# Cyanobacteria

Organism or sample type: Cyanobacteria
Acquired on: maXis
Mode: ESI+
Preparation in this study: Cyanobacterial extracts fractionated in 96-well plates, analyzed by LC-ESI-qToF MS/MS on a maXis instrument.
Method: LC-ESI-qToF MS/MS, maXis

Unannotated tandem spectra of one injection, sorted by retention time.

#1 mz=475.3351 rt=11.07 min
+++ over 30%: 251.0463, 363.1775, 419.2372, 472.4884, 473.3479
++ 10 to 30%: 200.9583, 223.8430, 252.0491, 252.8746, 268.8529, 270.9810, 271.9911, 273.0455, 303.9996, 307.1244, 324.3308, 336.9331, 340.3239, 343.9274, 364.1812, 472.7418, 473.6638

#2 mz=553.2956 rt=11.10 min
+++ over 30%: 497.2793, 498.2815
++ 10 to 30%: 550.6265
+ up to 10%: 441.2187, 499.2849, 551.3520, 551.6235

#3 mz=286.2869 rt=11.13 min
+++ over 30%: 134.1159, 202.7920, 217.0765, 247.1788, 261.8924, 262.8917, 268.2978, 279.3015, 284.2909, 284.3275

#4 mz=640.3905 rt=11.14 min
+++ over 30%: 136.1144, 157.1118, 158.9603, 226.9512, 256.2393, 283.2665, 310.9250, 336.9308, 352.9003, 371.1686, 429.8696, 430.9254, 464.8645, 506.7951, 508.1534, 518.3192, 569.2996, 627.4620, 635.5631, 638.4862, 638.6018, 638.6646

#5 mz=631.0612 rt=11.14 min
+++ over 30%: 158.9626, 226.9494, 362.9242, 430.9165, 498.8962
++ 10 to 30%: 186.1158, 207.1366, 218.9245, 342.1610, 357.0769, 371.1524, 427.8627, 497.2966, 531.5289, 540.9041, 566.1797, 566.8858, 618.4425, 628.5391, 628.8843, 629.3326, 629.4100

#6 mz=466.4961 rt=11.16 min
+++ over 30%: 155.1033, 226.9504, 445.9062, 464.3082, 464.4754, 464.5159
++ 10 to 30%: 158.9598, 216.0083, 240.2674, 242.2424, 265.9600, 397.2281, 399.1977, 430.9243, 443.3257, 463.3011

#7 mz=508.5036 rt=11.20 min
+++ over 30%: 88.0845, 112.1176, 196.1318, 238.1434, 242.2868, 256.2641, 257.2618, 259.0729, 268.3372, 284.2949, 371.1588, 371.8126, 405.2153, 437.2247, 439.1479, 440.1510, 444.3060, 469.3234, 505.4579, 506.4678, 506.5199, 506.5605

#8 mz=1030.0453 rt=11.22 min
+++ over 30%: 522.5956, 523.5973
++ 10 to 30%: 226.9547
+ up to 10%: 227.9521, 294.9427, 352.8983, 362.9230, 503.0040, 524.6104, 573.1146, 592.8082, 629.1588, 634.8618, 641.1548, 660.7979, 721.4575, 797.8118, 838.8922, 864.7773, 970.2664, 986.2244, 1027.7656

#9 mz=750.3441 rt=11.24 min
+++ over 30%: 709.3787, 710.3849, 711.3807, 746.8482
++ 10 to 30%: 226.9514, 226.9797, 252.8838, 253.1117, 265.1328, 362.9305, 430.9175, 712.3793, 747.8517, 748.5334
+ up to 10%: 90.9804, 175.0782, 243.0791, 457.2722, 479.9115, 487.2280, 494.5705, 684.4265

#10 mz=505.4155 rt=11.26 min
+++ over 30%: 216.0517, 256.2602, 273.6998, 284.2942, 285.2965, 320.8638, 348.0947, 388.8501, 404.8626, 434.8809, 439.1429, 481.9143, 499.9601, 502.3461, 502.5397, 503.8185
++ 10 to 30%: 156.8502, 184.8865, 270.9807, 352.3475, 401.1555, 466.1186

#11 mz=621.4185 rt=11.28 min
+++ over 30%: 138.0294, 139.0360, 211.0552, 212.0613, 235.1268, 239.0900, 291.1921, 295.1540, 394.2683, 407.2848, 435.3032, 507.3719, 547.3992, 603.4737, 619.4458
++ 10 to 30%: 340.3548, 408.2840, 420.8868, 421.2877, 522.6094, 548.3928, 586.3859

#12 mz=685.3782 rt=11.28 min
+++ over 30%: 158.9651, 216.9270, 226.9513, 243.2060, 348.7928, 416.4558, 430.9170, 621.4694, 622.4656, 643.4592, 651.5134, 683.4217, 683.5627
++ 10 to 30%: 211.0528, 214.1559, 223.1374, 260.0697, 264.9251, 278.9392, 283.3167, 362.9217, 641.3809

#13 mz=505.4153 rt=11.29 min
+++ over 30%: 184.8867, 256.2618, 502.5013, 503.4596
++ 10 to 30%: 65.0505, 100.0762, 240.2699, 252.8867, 254.1033, 256.2997, 263.1693, 270.3160, 284.2983, 285.2963, 371.1599, 377.2885, 401.1632, 418.6964, 435.8481, 474.8501, 486.0774, 505.4183

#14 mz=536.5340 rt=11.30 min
+++ over 30%: 200.9545, 217.9337, 226.9454, 254.2908, 265.9597, 282.2897, 284.2917, 284.3295, 289.7913, 333.9405, 371.1606, 439.5163, 457.0298, 458.9512, 465.2471, 494.5318, 532.8498, 533.5693, 533.8425, 534.3345, 534.4081, 534.5850

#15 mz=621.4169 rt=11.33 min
+++ over 30%: 519.3661, 520.3710
++ 10 to 30%: 226.9513, 352.8929, 521.3902, 552.2991, 619.4069, 619.4443
+ up to 10%: 158.9620, 235.1322, 263.1294, 269.1238, 282.2934, 311.2956, 340.3570, 358.9907, 380.2406, 472.3093, 490.3700, 491.3418, 508.3669, 523.5982

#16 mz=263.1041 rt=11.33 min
+++ over 30%: 261.1314
+ up to 10%: 190.9800, 194.1113, 215.1259, 242.8674, 243.8836, 244.1105, 252.8747, 261.1787

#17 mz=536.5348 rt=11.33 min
+++ over 30%: 129.9866, 145.9682, 158.9660, 268.3148, 282.3168, 284.2947, 284.3299, 285.3307, 336.0206, 336.9261, 378.8101, 384.2010, 399.1963, 422.1616, 438.4829, 438.5121, 469.9165, 533.4708, 533.5425, 533.8569, 534.3858, 534.5679

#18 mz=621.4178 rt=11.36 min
+++ over 30%: 519.3641
++ 10 to 30%: 121.1113, 135.1204, 207.0977, 227.9580, 313.2712, 340.3580, 467.3826, 520.3687, 520.5646, 619.4230
+ up to 10%: 132.9938, 145.1301, 208.1030, 251.1210, 288.9889, 350.3073, 362.9388, 519.4937, 522.6461, 604.5909, 619.5109

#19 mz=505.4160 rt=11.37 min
+++ over 30%: 184.8929, 256.2625, 256.2961, 257.2663, 284.2931, 371.1658, 388.8481, 439.1498
++ 10 to 30%: 103.0442, 158.9607, 214.2133, 270.9774, 302.9730, 304.9900, 320.8684, 340.3527, 369.1772, 434.2836, 437.1538, 502.3480, 502.9190, 503.4952

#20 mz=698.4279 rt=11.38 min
+++ over 30%: 226.9507, 362.9214, 430.9099, 566.8832
++ 10 to 30%: 158.9631, 186.9148, 235.1706, 289.1475, 289.2389, 294.9423, 311.2949, 323.9214, 325.9337, 327.2284, 398.4017, 446.3629, 498.9006, 628.4391, 634.9180, 661.8817, 667.5406, 669.4648

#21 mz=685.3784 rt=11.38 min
+++ over 30%: 135.0023, 147.0902, 158.9662, 173.1611, 214.1573, 226.9490, 252.8865, 263.1272, 301.2109, 346.7886, 367.2611, 445.3335, 501.7721, 519.3660, 557.5569, 562.5913, 562.7046, 595.8489, 641.5669, 643.0143, 682.6483, 683.4371

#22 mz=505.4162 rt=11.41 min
+++ over 30%: 130.1203, 186.8906, 198.0146, 228.2316, 242.2575, 256.2622, 265.0193, 284.2932, 300.9950, 320.8640, 321.8587, 340.3491, 371.1620, 371.2793, 433.0321, 439.1510, 502.3391, 502.4892, 503.3927, 503.4487, 503.5619, 503.8075

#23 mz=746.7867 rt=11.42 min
+++ over 30%: 709.3831, 710.3826
++ 10 to 30%: 158.9632, 271.3150, 287.1785, 362.9230, 430.9115, 540.8861, 606.4763, 607.9130, 653.3403, 711.3870, 744.6325, 744.7242, 744.8348
+ up to 10%: 352.9006, 445.3509, 472.8990, 583.9122, 635.8598, 665.4352, 694.3491

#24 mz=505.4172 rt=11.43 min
+++ over 30%: 116.9645, 188.1057, 256.2628, 270.9805, 284.2908, 320.8613, 333.0170, 362.3494, 371.1680, 409.3110, 439.1469, 467.0080, 501.3386, 502.3452, 502.4920, 503.3189, 503.4453
++ 10 to 30%: 233.9547, 250.1757, 437.2371, 481.8397, 503.5006

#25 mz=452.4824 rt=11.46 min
+++ over 30%: 166.0990, 215.1019, 228.2373, 228.2764, 253.0638, 263.1272, 302.8999, 319.0014, 371.1561, 385.1859, 410.3421, 410.3905, 415.3517, 421.7188, 449.2433, 449.3572

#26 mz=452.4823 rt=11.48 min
+++ over 30%: 155.1004, 183.2116, 206.7615, 214.0962, 218.9176, 226.9477, 237.2289, 262.0244, 316.3131, 319.1508, 320.2289, 338.9075, 343.8379, 371.1638, 383.2917, 387.1035, 396.9652, 413.2660, 420.2245, 436.0972, 448.7795, 450.2501

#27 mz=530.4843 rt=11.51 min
+++ over 30%: 158.9646, 226.9516, 362.9303, 528.5488
++ 10 to 30%: 169.0533, 191.1799, 227.1228, 227.9543, 262.0142, 279.2297, 280.2661, 329.2178, 331.1378, 341.3840, 352.3642, 412.1572, 459.4135, 496.3300, 498.8824, 527.2905, 528.3831, 528.6027

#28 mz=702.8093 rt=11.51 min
+++ over 30%: 158.9643, 226.9502, 362.9326, 430.9139, 498.9011
++ 10 to 30%: 363.9296, 418.2027, 431.9103, 522.5989, 524.5888, 566.8899, 670.4644, 688.6235, 698.9896, 699.5486, 699.9996, 700.5101
+ up to 10%: 86.9987, 223.0150, 252.2757, 267.1575, 517.4258

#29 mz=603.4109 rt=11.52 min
+++ over 30%: 158.9656, 226.9502, 313.2768, 362.9297, 430.9181, 599.9057, 600.5177, 601.5492, 603.4090
++ 10 to 30%: 167.0103, 185.1340, 227.9603, 291.1960, 424.7843, 439.2352, 481.0220, 489.3545, 520.5794, 570.3623, 598.8924, 601.3975, 601.4594

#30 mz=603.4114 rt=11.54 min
+++ over 30%: 226.9484, 231.0621, 239.1844, 244.0779, 291.1946, 292.2048, 294.9446, 301.2940, 303.1240, 314.2803, 319.2954, 353.1757, 362.9210, 402.1906, 473.3664, 502.5107, 505.4233, 507.9586, 536.3899, 539.4915, 566.9070, 601.4573

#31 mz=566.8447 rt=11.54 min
+++ over 30%: 158.9649, 226.9524, 362.9250, 430.9127
++ 10 to 30%: 150.1439, 206.0175, 282.3116, 294.9375, 363.9334, 498.9025, 520.5773, 564.5980
+ up to 10%: 112.1107, 227.9540, 243.1771, 259.0204, 328.1026, 397.2414, 401.0381, 431.9045, 465.5492, 490.5475

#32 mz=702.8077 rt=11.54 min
+++ over 30%: 158.9639, 226.9513, 362.9254, 430.9149, 698.9913, 699.4858
++ 10 to 30%: 294.9412, 432.9296, 466.5396, 498.8990, 566.8850, 577.3881, 615.3660, 634.8615, 635.8732
+ up to 10%: 148.9151, 224.9266, 228.9594, 294.8558, 414.7949, 567.9078, 700.1482

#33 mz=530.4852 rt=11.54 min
+++ over 30%: 226.9511
++ 10 to 30%: 90.9761, 114.0937, 158.9650, 165.0844, 179.1051, 191.0778, 194.0823, 256.9525, 294.9431, 324.9849, 352.9027, 362.9207, 419.2690, 461.2744, 497.8289, 498.2774, 513.2736, 516.6198, 527.4977, 527.5548, 528.5544

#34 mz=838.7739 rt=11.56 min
+++ over 30%: 226.9513, 362.9245, 430.9138, 566.8879, 702.8585
++ 10 to 30%: 228.9585, 432.9167, 498.9049, 529.8790, 567.8944, 608.5233, 634.8762, 770.8493
+ up to 10%: 130.1582, 158.9653, 255.0674, 273.1062, 285.2077, 291.1904, 305.9019, 357.1432, 834.7258

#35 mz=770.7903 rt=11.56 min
+++ over 30%: 226.9508, 430.9153
++ 10 to 30%: 158.9655, 263.1336, 362.9302, 363.0073, 498.9030, 566.8890, 634.8801, 702.8613, 767.5087
+ up to 10%: 180.9740, 224.9265, 256.9077, 294.9398, 347.2507, 357.1507, 363.2614, 489.3536, 523.5765, 634.9536, 651.8881

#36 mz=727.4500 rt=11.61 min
+++ over 30%: 685.4340, 686.4377
++ 10 to 30%: 687.4429
+ up to 10%: 158.9669, 159.9595, 226.9468, 243.1794, 320.8596, 338.9930, 362.9178, 388.8532, 430.9481, 628.9487, 659.7951, 660.8210, 684.1625, 686.5751, 688.4457, 694.9268

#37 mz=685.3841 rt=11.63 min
+++ over 30%: 226.9527, 430.9103, 682.4927, 683.4324

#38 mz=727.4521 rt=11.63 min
+++ over 30%: 685.4344, 686.4389
++ 10 to 30%: 687.4409

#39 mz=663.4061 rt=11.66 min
+++ over 30%: 226.9535, 439.2032, 495.2677, 496.2685, 661.4516
++ 10 to 30%: 158.9674, 203.1079, 252.8751, 283.2574, 324.8759, 327.0998, 362.9226, 383.1375, 394.2232, 430.9144, 440.2057, 474.8895, 551.3241, 553.3318, 607.3915, 608.3912, 614.4257

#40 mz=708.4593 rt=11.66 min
+++ over 30%: 439.1988, 495.2656, 496.2675, 551.3334, 607.3930, 663.4539, 664.4557
++ 10 to 30%: 158.9615, 226.9564, 370.1494, 371.1616, 401.2077, 440.2022, 495.1308, 552.3293, 553.3346, 665.4557, 705.4723, 705.8118, 706.5269, 706.8217
+ up to 10%: 575.1215

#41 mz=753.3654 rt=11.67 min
+++ over 30%: 685.4359, 686.4369, 709.3823
++ 10 to 30%: 226.9542, 687.4435, 710.3842, 711.3792
+ up to 10%: 158.9617, 224.0282, 362.9250, 422.2960, 431.1874, 473.2733, 494.3739, 571.2385, 571.8665, 595.3149, 684.4595, 685.3205, 712.3829, 727.5084, 732.7618

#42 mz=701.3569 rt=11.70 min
+++ over 30%: 226.9513, 362.9266, 430.9149, 698.9855
++ 10 to 30%: 158.9654, 431.9230, 498.9001, 566.8936, 698.4822, 699.4882
+ up to 10%: 401.9326, 430.9869, 437.1906, 437.3404, 480.9703, 540.9125, 556.8610, 567.8773, 634.8867, 663.4373, 685.4371, 686.4280

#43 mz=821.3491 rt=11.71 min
+++ over 30%: 685.4321, 686.4379
++ 10 to 30%: 161.1066, 226.9480, 362.9255, 685.5250, 687.4388
+ up to 10%: 101.0750, 157.0817, 157.0994, 162.1282, 164.1426, 174.9551, 191.9027, 308.1420, 324.1977, 411.3589, 487.2839, 682.9328, 817.6842, 818.5401, 818.7104

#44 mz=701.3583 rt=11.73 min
+++ over 30%: 226.9514, 362.9246, 430.9140, 698.9825
++ 10 to 30%: 158.9640, 498.9029, 566.8857, 698.4838, 699.4843
+ up to 10%: 294.9355, 295.9038, 431.9138, 432.9217, 454.2762, 469.3972, 479.9932, 567.0312, 567.8751, 669.9578, 685.4329, 686.4383, 692.9067

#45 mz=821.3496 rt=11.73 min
+++ over 30%: 685.4318, 686.4354
++ 10 to 30%: 161.1082, 164.1404, 687.4302
+ up to 10%: 90.9736, 125.1328, 157.0953, 158.9658, 159.1012, 162.1330, 226.9532, 382.8633, 493.8289, 502.4467, 536.5708, 579.2986, 686.9689, 738.4651, 817.6644, 819.5860, 819.7204

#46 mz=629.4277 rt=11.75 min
+++ over 30%: 153.0589, 226.9500, 326.8766, 362.2858, 362.9232, 422.8795, 430.9054, 441.2868, 493.1211, 625.6339, 627.3829
++ 10 to 30%: 158.9642, 292.1340, 341.3636, 359.2130, 423.0732, 559.0901, 562.3792, 585.4745, 599.2881, 626.3905, 627.8905

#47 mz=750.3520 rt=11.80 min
+++ over 30%: 685.4300, 709.3809, 710.3799, 711.3804, 746.8483
++ 10 to 30%: 147.0893, 226.9539, 430.9077, 441.2896, 686.4335, 712.3689, 747.4987, 747.8564
+ up to 10%: 271.9885, 365.0033, 466.8027, 524.8417, 611.4262, 631.4368, 672.3625, 695.3421, 713.3819

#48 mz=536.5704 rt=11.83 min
+++ over 30%: 129.9902, 155.9559, 158.9611, 186.8841, 212.1402, 240.2749, 241.0466, 268.2998, 277.3051, 282.2834, 284.2998, 296.2993, 328.3474, 371.1814, 397.2490, 425.1443, 465.5254, 499.0724, 533.3198, 533.5515, 534.5631, 534.6014

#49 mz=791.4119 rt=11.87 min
+++ over 30%: 226.9529, 533.2535, 534.2603, 593.2781, 594.2829, 709.3910
++ 10 to 30%: 130.1570, 159.9702, 228.9647, 243.9474, 289.9560, 336.9311, 447.9018, 459.2297, 493.2267, 508.6004, 522.6022, 535.2748, 575.2621, 592.2472, 670.4365, 754.8698

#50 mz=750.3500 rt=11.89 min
+++ over 30%: 709.3809, 710.3832, 711.3798
++ 10 to 30%: 712.3821
+ up to 10%: 693.3500, 747.8512

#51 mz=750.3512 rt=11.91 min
+++ over 30%: 709.3805, 710.3820, 711.3798
++ 10 to 30%: 712.3816
+ up to 10%: 693.3470, 695.3478, 713.3828, 746.8455, 747.8482

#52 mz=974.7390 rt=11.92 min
+++ over 30%: 226.9514
++ 10 to 30%: 309.1984, 311.2593, 314.3352, 362.9206, 363.9338, 430.9148, 466.5333, 467.5407, 498.8975, 566.9017, 702.8643, 770.8400, 838.8309, 839.8389, 972.7023
+ up to 10%: 122.1020, 158.9675, 294.9347, 473.2040, 575.3741, 872.8338

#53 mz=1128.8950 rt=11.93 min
+++ over 30%: 466.5336, 467.5355
++ 10 to 30%: 226.9524, 468.5352
+ up to 10%: 268.9739, 379.9182, 388.8641, 421.1598, 446.8808, 541.2883, 603.4360, 634.8707, 686.4017, 727.6317, 828.0949, 872.7397, 975.3152, 987.7464, 1081.0156, 1082.8353, 1086.6497, 1104.9755

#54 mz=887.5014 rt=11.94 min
+++ over 30%: 226.9506, 591.2563, 609.2665, 610.2724
++ 10 to 30%: 362.9243, 430.9169, 447.9046, 531.2333, 548.2390, 549.2495, 592.2650, 608.2568
+ up to 10%: 158.9622, 466.5206, 498.8940, 522.2521, 522.5871, 559.2380, 560.2415, 611.2755, 650.5293, 885.7772

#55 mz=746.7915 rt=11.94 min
+++ over 30%: 709.3799, 710.3829
++ 10 to 30%: 711.3786
+ up to 10%: 693.3490

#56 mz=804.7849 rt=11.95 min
+++ over 30%: 146.1169, 226.9491
++ 10 to 30%: 294.9343, 362.9267, 363.9264, 430.9044, 498.8960, 566.8894, 623.7137, 709.3827
+ up to 10%: 158.9673, 161.1266, 265.9765, 398.2356, 431.2740, 431.9106, 483.7068, 522.5685, 561.8742, 702.8763, 710.3923, 803.1468

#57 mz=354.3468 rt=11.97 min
+++ over 30%: 112.1103, 116.1129, 158.9618, 181.0778, 197.8757, 198.8538, 216.9230, 233.0953, 285.1429, 294.3218, 308.3454, 311.1472, 315.1050, 316.8737

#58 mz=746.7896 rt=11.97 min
+++ over 30%: 709.3793, 710.3830
++ 10 to 30%: 711.3774
+ up to 10%: 693.3469

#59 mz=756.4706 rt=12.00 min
+++ over 30%: 711.3804, 712.3830, 713.3854
+ up to 10%: 207.1010, 226.9531, 267.1631, 643.3641, 685.4362, 695.3542, 710.3893, 714.3901, 752.4133, 753.4257, 754.4095, 756.4620

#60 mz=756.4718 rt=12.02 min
+++ over 30%: 711.3799, 712.3844
++ 10 to 30%: 685.4376, 713.3851, 752.4095
+ up to 10%: 158.9622, 226.9524, 272.0743, 356.4286, 362.9266, 437.4425, 465.2355, 526.2979, 574.3883, 686.4398, 702.8699, 711.4890, 714.3923, 752.6523, 753.4127, 754.0389, 754.4135
